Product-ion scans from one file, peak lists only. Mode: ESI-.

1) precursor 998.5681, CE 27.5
70.9197=11.30|71.0140=12.70|
80.1061=12.81|277.2173=100.00|
278.2214=95.90|279.2240=25.90|
317.1228=15.70|339.0358=15.30|
397.1338=16.39|992.8820=16.39

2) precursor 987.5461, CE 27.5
222.7686=13.31|270.7678=14.40|
277.2162=16.00|293.2130=100.00|
397.1346=58.30|449.4366=15.41|
466.9087=14.70|483.2063=16.10|
571.7125=15.70|987.5490=82.18

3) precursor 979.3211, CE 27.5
124.0766=4.80|132.0455=27.59|
133.0534=14.60|134.0611=5.00|
161.0244=7.70|165.0431=21.00|
177.0427=2.90|178.0510=2.10|
209.0329=6.20|214.1238=5.00|
215.1191=5.60|229.0970=3.00|
241.0980=3.40|257.1298=29.00|
283.1089=13.00|301.1194=21.30|
345.1095=100.00|507.1624=43.90

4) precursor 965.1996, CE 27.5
109.0292=3.00|133.0295=11.20|
163.0395=3.10|165.0196=3.50|
283.0613=5.50|285.0408=8.40|
297.0399=13.00|298.0488=5.40|
299.0563=53.08|311.0567=15.41|
327.0514=100.00|330.0388=3.40|
339.0513=15.91|357.0621=31.01|
429.0834=5.00|431.0989=4.60|
447.0941=8.70|489.1046=85.99

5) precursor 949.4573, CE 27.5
71.0140=13.60|92.1013=19.80|
125.0240=8.90|130.9563=10.30|
133.0810=10.20|195.1384=12.20|
197.1185=16.20|223.1348=69.68|
250.9372=9.70|309.2069=60.69|
397.1340=21.59|399.7354=12.50|
415.4244=11.70|603.2698=12.10|
621.2820=15.80|647.4892=11.40|
913.4866=21.50|949.4589=100.00

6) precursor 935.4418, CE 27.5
71.0137=23.40|80.9654=24.69|
92.1004=54.98|207.1025=50.29|
225.1132=35.69|293.2121=97.22|
362.1039=24.60|397.1380=32.91|
449.0700=22.00|605.2549=24.10|
899.4691=39.99|935.4406=100.00

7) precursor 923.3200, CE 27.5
109.0296=2.30|133.0294=13.90|
149.0246=2.30|163.0402=3.90|
165.0196=2.30|175.0402=4.20|
191.0352=2.60|284.0325=11.10|
285.0404=8.40|297.0406=18.99|
298.0482=11.90|299.0562=23.40|
311.0563=3.90|327.0513=100.00|
328.0549=2.50|339.0514=3.10|
357.0619=23.71|447.0937=73.10

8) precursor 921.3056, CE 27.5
133.0294=15.41|161.0245=14.90|
163.0400=7.70|191.0354=10.00|
284.0330=9.60|285.0405=22.80|
297.0406=30.69|298.0479=25.49|
299.0555=19.49|311.0565=7.70|
327.0513=75.88|328.0544=13.40|
339.0518=9.60|357.0620=63.38|
358.0659=9.70|447.0939=100.00|
448.0970=18.01|449.0999=12.30

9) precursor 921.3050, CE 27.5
125.0243=7.80|133.0294=15.30|
161.0245=13.90|163.0402=8.80|
191.0352=10.60|284.0327=9.80|
285.0404=23.10|297.0407=28.71|
298.0478=24.80|299.0551=19.70|
327.0514=79.30|328.0547=13.60|
339.0513=8.40|357.0620=60.60|
358.0652=11.70|447.0939=100.00|
448.0975=20.10|449.1003=14.60

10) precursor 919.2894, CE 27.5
109.0295=1.80|133.0294=10.60|
163.0036=1.80|163.0402=4.10|
175.0401=3.10|191.0354=2.50|
193.0145=2.90|284.0328=10.20|
285.0405=7.00|297.0406=17.40|
298.0483=10.50|299.0562=22.09|
311.0566=3.20|327.0514=100.00|
339.0508=3.40|357.0620=24.30|
369.0605=2.40|447.0938=66.89

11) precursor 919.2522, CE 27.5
133.0294=16.20|135.0451=3.10|
161.0245=12.20|163.0038=3.70|
175.0398=4.10|269.0457=3.10|
284.0325=9.60|285.0406=21.20|
297.0405=33.30|298.0482=25.00|
299.0559=18.01|311.0561=7.50|
327.0513=81.01|339.0511=11.10|
357.0618=64.01|369.0626=4.00|
429.0827=6.20|447.0938=100.00

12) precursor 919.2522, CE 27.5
133.0294=16.20|135.0451=3.10|
161.0245=12.20|163.0038=3.70|
175.0398=4.10|269.0457=3.10|
284.0325=9.60|285.0406=21.20|
297.0405=33.30|298.0482=25.00|
299.0559=18.01|311.0561=7.50|
327.0513=81.01|339.0511=11.10|
357.0618=64.01|369.0626=4.00|
429.0827=6.20|447.0938=100.00

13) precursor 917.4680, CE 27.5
116.9278=17.20|151.0861=20.80|
156.9192=19.70|201.2432=23.30|
223.1342=100.00|277.2156=34.20|
397.1349=74.61|699.4629=24.00|
917.4685=34.50

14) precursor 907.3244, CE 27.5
117.0347=11.30|135.0451=3.30|
145.0296=8.50|159.0452=2.80|
161.0244=6.80|163.0402=6.40|
268.0381=3.20|269.0451=3.10|
281.0461=3.00|283.0614=63.62|
284.0650=3.00|311.0565=100.00|
312.0594=5.50|323.0549=3.30|
341.0663=8.60|431.0986=79.49|
431.2224=5.10|432.1030=4.40

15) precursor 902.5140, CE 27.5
71.0140=94.48|78.9593=100.00|
101.0241=94.58|125.0244=75.20|
132.9676=70.12|171.1028=97.51|
249.7802=94.19|258.9425=78.52|
277.2177=95.12|459.7359=97.31|
555.1745=85.69|574.7264=85.11

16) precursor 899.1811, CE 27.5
117.0346=7.90|135.0451=2.30|
149.0245=2.20|159.0449=2.30|
161.0244=3.70|163.0403=4.20|
191.0375=2.10|191.0550=2.30|
268.0371=2.60|269.0461=3.00|
281.0455=3.30|283.0615=60.40|
293.0455=2.50|311.0565=100.00|
323.0574=4.30|341.0670=9.80|
431.0987=89.79|432.1031=1.90

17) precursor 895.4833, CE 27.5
78.9593=10.50|80.9654=12.00|
116.9285=14.29|137.0318=13.79|
181.1628=10.10|223.1345=50.29|
255.2337=46.09|621.2824=20.70|
702.6009=14.79|834.3672=15.00|
895.4954=100.00

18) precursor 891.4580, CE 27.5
99.9258=7.20|116.9286=100.00

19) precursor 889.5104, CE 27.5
103.9335=28.00|293.2130=100.00|
341.2322=44.90|591.8926=27.71|
740.8625=26.71|889.5050=58.30

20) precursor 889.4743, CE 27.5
61.9884=17.80|116.9286=15.10|
147.0425=13.31|209.1177=17.20|
240.8228=11.80|260.8971=14.60|
291.1965=56.20|307.1916=80.32|
309.2069=100.00|325.2012=21.11|
458.1974=15.41|527.0414=17.70|
543.2853=28.00|728.1778=14.29|
835.4844=28.30|874.7257=15.91|
889.4661=70.31

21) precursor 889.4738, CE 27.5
81.9463=15.80|91.0038=15.41|
109.0297=17.50|116.9287=39.60|
209.1194=25.10|220.1961=15.41|
265.8532=21.00|291.1981=20.40|
307.1919=75.59|309.2074=71.68|
327.2181=17.80|374.0883=17.00|
543.2819=20.50|767.8687=22.09|
835.4899=73.78|858.1083=19.10|
889.4717=100.00

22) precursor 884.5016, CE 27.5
61.9883=100.00

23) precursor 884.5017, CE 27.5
61.9884=100.00|277.2197=1.10|
278.2201=1.70|884.5121=1.10

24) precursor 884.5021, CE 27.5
61.9884=100.00

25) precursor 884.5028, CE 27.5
61.9883=100.00

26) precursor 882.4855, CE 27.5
61.9883=100.00|78.9591=2.70|
80.9653=2.80|171.1025=1.20|
211.1349=1.40|277.2181=3.90|
293.2120=2.60|294.2167=1.10|
309.2086=1.10

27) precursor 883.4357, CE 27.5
93.0346=2.60|117.0346=9.90|
121.0295=2.80|135.0454=3.70|
149.0246=2.50|159.0450=2.40|
161.0245=7.70|163.0403=5.30|
239.0712=2.80|268.0381=2.80|
269.0460=3.10|281.0455=4.00|
283.0613=64.40|293.0454=2.90|
311.0565=100.00|323.0557=4.60|
341.0667=10.70|431.0986=80.32

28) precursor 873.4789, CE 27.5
61.9884=30.40|96.0644=28.59|
116.9288=47.90|152.9953=31.69|
183.9976=22.00|191.8861=22.20|
197.1191=35.89|309.2083=100.00|
325.0578=20.10|360.1241=20.10|
873.4684=43.09

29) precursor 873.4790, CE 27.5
63.9043=45.90|68.8949=50.39|
75.0083=50.78|116.9289=98.68|
194.8665=52.29|229.7913=54.30|
291.1988=69.09|309.2077=100.00|
321.3046=59.62|595.6567=60.40|
630.4218=59.81|873.4802=75.68

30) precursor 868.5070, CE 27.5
61.9884=100.00|79.9574=1.30|
80.9654=3.60|116.9288=2.40|
293.2117=2.10|294.2162=2.00|
295.2189=1.90|496.1982=1.60|
617.6658=1.50|646.8088=1.90|
681.5035=1.70|784.0809=1.90|
868.5148=5.30

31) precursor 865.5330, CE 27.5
61.9884=10.50|71.0140=2.20|
80.9655=2.00|85.0298=1.60|
89.0246=2.00|101.0247=5.00|
111.0820=5.40|169.1237=4.40|
197.1185=36.21|209.1550=1.80|
211.1341=5.60|225.1507=1.60|
235.0824=3.80|253.0923=11.40|
263.2009=2.20|277.2176=100.00|
291.1969=14.40|309.2078=31.30

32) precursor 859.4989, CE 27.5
116.9283=18.60|117.9209=14.40|
235.0829=18.40|277.2159=100.00|
327.2185=70.80|636.8679=18.30|
857.9520=18.99|859.4885=24.10

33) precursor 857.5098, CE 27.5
71.0140=18.80|78.9594=8.00|
79.9576=20.90|80.9653=99.32|
94.9810=24.40|106.9810=5.40|
148.9920=6.40|153.9022=4.80|
164.9865=9.20|225.0081=37.30|
319.0222=5.50|342.8912=5.50|
361.3393=5.10|439.4547=5.20|
501.1397=5.20|601.2720=5.40|
679.5007=5.40|857.5117=100.00

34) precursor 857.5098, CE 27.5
71.0139=12.20|78.9588=18.90|
78.9859=4.20|79.9574=23.00|
80.9652=88.09|94.9809=19.70|
106.9811=2.80|122.9762=4.40|
134.9759=5.00|148.9918=9.10|
152.9861=2.80|164.9862=18.80|
179.8920=3.80|196.8950=8.50|
225.0075=23.21|701.9257=3.00|
773.5995=2.50|857.5108=100.00

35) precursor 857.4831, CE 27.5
61.9885=11.10|65.0364=11.70|
70.0295=11.30|80.8724=14.40|
116.9288=100.00|117.9285=13.79|
197.1186=15.91|272.8026=14.00|
293.2132=54.98|309.2077=17.60|
348.3774=12.30|455.7327=13.20|
596.4503=14.70|857.4813=30.81

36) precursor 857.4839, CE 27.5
134.8941=9.80|185.1185=11.10|
209.1187=40.89|238.1230=8.10|
268.1658=7.10|277.2168=76.61|
289.1808=10.70|307.1919=100.00|
325.2023=15.10|340.0923=7.30|
406.1154=8.90|543.2816=36.60|
803.4949=68.90|821.5084=17.00|
857.4755=36.01

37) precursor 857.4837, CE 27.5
99.9262=17.10|116.9287=100.00|
293.2124=29.30|309.2056=18.99|
857.4790=36.21

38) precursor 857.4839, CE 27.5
90.0046=5.60|92.1014=27.00|
93.0334=6.10|94.8711=5.40|
117.9940=5.80|174.7840=6.10|
203.9653=7.00|209.1187=11.00|
277.2172=100.00|289.1794=8.30|
307.1924=28.39|325.1990=7.90|
362.9054=6.40|453.2385=6.50|
803.4966=35.11|857.4832=26.49

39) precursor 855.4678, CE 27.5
78.9592=58.01|96.9606=27.00|
116.9287=46.00|158.0183=23.10|
262.7599=28.81|277.2177=32.40|
289.1805=92.58|293.2129=100.00|
328.7064=23.71|362.9648=25.49|
797.5827=27.59|855.4567=47.09

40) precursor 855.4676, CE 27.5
110.1239=8.80|119.8858=11.00|
136.8921=20.61|209.1186=86.82|
277.2161=74.61|305.1763=60.40|
523.2538=14.10|541.2626=20.70|
556.7637=10.90|602.3224=11.40|
801.4808=100.00|819.4948=47.61|
855.4680=18.99

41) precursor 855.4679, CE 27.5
92.1016=11.10|116.9287=10.60|
192.8125=9.20|209.1184=15.20|
220.2297=9.50|277.1859=10.30|
277.2170=100.00|305.1778=17.10|
314.0925=9.60|340.0968=9.60|
377.1873=9.10|523.2485=14.70|
578.9880=10.40|644.5731=9.50|
649.5092=9.80|729.0524=9.90|
801.4853=83.30|819.4860=13.10

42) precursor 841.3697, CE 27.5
99.9258=7.90|116.9286=100.00

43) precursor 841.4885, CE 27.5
61.5570=75.98|67.6438=72.61|
69.8973=63.48|82.2878=66.21|
105.2785=79.98|147.4871=66.70|
152.2324=70.51|241.4344=92.38|
841.4996=100.00

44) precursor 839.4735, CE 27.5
62.9426=19.70|84.0340=22.50|
116.9284=35.50|177.8223=23.40|
277.2192=32.79|291.1984=100.00|
293.2133=47.51|319.3598=25.49|
449.1487=28.30|512.7751=25.39|
633.6884=28.00

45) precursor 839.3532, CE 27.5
99.9258=8.50|116.9286=100.00|
116.9726=1.30|117.9289=1.40

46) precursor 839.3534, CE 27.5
99.9258=6.80|116.9286=100.00|
277.2170=4.80

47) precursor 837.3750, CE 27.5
99.9258=9.20|116.9287=100.00

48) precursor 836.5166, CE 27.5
61.9884=100.00|277.2171=3.60|
278.2211=5.30|279.2250=1.10|
392.7638=1.00|445.2149=1.10

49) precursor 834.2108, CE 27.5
109.0295=2.70|121.0295=2.60|
133.0294=15.20|163.0402=4.30|
165.0196=2.80|175.0400=4.80|
191.0356=3.10|193.0146=2.60|
284.0327=12.30|285.0409=7.10|
297.0406=20.00|298.0484=9.70|
299.0563=23.10|311.0558=3.00|
327.0514=100.00|339.0515=3.40|
357.0620=23.10|447.0938=61.08

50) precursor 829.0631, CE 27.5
59.0138=100.00|60.0172=1.40|
115.0258=1.60|157.0358=5.80|
159.0152=19.80|160.0173=1.50|
161.0128=1.30|201.0258=94.38|
202.0268=15.91|203.0228=11.30|
217.0045=3.00|250.2898=1.20|
301.0269=5.90|302.0275=1.90|
343.0375=30.91|344.0381=11.80|
345.0362=11.20|653.1129=1.50

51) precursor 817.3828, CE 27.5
59.0139=100.00|61.9884=18.99|
71.0140=2.80|89.0247=2.80|
92.1009=1.70|101.0246=2.60|
141.0171=32.50|197.1187=1.20|
277.2181=7.10|359.2209=4.10|
397.1363=8.20|437.1285=2.60|
697.3352=3.00

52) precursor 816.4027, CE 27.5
61.9884=100.00|78.9592=1.60

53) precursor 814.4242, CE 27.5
61.9883=100.00

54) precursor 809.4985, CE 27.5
76.7154=59.28|80.2551=64.70|
85.5947=63.72|92.1091=100.00|
100.1388=63.18|111.5679=58.01|
116.2217=68.41

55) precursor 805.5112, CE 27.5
59.0138=3.70|71.0136=2.60|
80.9652=1.50|89.0245=1.60|
101.0245=2.00|113.0245=1.50|
195.1392=12.00|223.1341=7.20|
253.0932=11.40|256.1328=1.50|
275.2016=7.10|293.2126=100.00|
294.2165=1.80

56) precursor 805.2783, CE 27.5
59.0139=6.50|71.0137=3.10|
85.0297=1.70|89.0245=2.10|
101.0245=1.50|109.0296=1.40|
113.0247=2.10|133.0296=26.10|
135.0453=16.50|161.0245=100.00|
175.0400=1.80|177.0555=3.10|
179.0352=18.80|203.0353=11.60|
221.0463=3.60|281.0667=3.70|
341.0880=26.29|439.1253=28.81

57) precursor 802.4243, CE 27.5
61.9884=100.00|92.1084=1.10|
209.1184=1.50

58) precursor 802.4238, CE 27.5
61.9883=100.00|152.9953=1.20|
209.1185=1.40|219.2493=1.00|
514.2749=1.00|638.4551=1.20

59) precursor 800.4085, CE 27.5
61.9883=100.00

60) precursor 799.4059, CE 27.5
61.9884=53.71|78.9591=36.01|
152.9960=8.60|155.1288=10.40|
190.8796=8.30|194.0437=7.10|
209.1183=100.00|253.0938=11.20|
291.1942=8.50|293.2116=13.20|
326.7628=10.40|465.4530=8.70|
538.0845=10.00

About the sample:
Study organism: Alsophila spinulosa
Instrument: Q Exactive
Study: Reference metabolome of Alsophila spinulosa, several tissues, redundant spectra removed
